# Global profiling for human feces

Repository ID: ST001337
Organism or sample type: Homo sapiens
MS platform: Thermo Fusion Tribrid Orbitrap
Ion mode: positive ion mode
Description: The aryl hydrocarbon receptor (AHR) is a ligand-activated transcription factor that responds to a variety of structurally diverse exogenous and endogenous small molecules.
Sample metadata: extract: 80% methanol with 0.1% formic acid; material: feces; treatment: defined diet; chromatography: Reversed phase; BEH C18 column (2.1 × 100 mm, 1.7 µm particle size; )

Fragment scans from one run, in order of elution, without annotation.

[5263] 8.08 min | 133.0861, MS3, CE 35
[89.0602:100] [123.7611:41] [94.1445:36]

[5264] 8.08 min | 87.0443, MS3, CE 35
[82.0707:100] [53.1831:93] [73.8363:87] [54.3463:85] [54.2253:85] [55.5426:82] [52.0974:79] [53.5965:78] [75.6971:76] [58.7184:74] [81.1489:73] [50.3695:73] [80.5036:73] [55.2407:72]

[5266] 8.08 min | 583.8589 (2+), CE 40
[89.0599:100] [133.0861:40] [87.0443:20] [101.0599:8] [177.1124:7] [73.0287:6] [178.2821:6] [57.0338:5] [145.0862:4] [131.0701:3] [99.0445:3] [73.0651:2] [134.0898:2]

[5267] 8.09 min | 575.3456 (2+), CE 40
[89.0599:100] [133.0861:39] [87.0443:20] [73.0286:9] [101.0598:7] [177.1123:7] [57.0338:6] [145.0861:4] [99.0440:3] [178.2812:3] [73.0652:3] [131.0707:3] [90.0634:3] [59.0493:2]

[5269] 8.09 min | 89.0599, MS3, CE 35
[79.0107:100] [81.9091:94]

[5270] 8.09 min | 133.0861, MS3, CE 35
[59.4360:100] [108.6390:98] [89.0605:79] [74.1226:77]

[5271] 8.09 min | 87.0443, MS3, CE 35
[79.2158:100] [78.1230:86] [71.2940:82] [68.4743:80] [68.8405:80] [69.6284:78] [60.8069:76] [54.2731:73] [74.6913:73] [74.8571:73] [77.8550:73] [56.3014:72] [50.6109:72] [66.3507:72]

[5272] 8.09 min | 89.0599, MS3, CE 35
[78.3282:100] [86.8455:85] [70.2390:83] [84.0709:81] [73.6617:68] [73.1833:68] [82.3300:65] [68.0512:64] [85.2237:59]

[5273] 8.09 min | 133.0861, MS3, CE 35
[90.2766:100] [103.4622:96]

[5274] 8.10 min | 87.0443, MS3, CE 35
[81.3999:100] [51.4831:82]

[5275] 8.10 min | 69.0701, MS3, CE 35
[53.3699:100] [62.3628:94] [55.3001:90] [60.3041:89] [56.6496:84] [57.9278:84] [60.7937:84] [59.1205:83] [59.5961:82] [66.8661:76] [50.4497:75] [53.4838:71] [52.5620:68]

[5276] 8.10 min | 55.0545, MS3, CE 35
[52.8306:100] [53.1657:80] [51.1040:74] [52.0436:73] [51.7315:69]
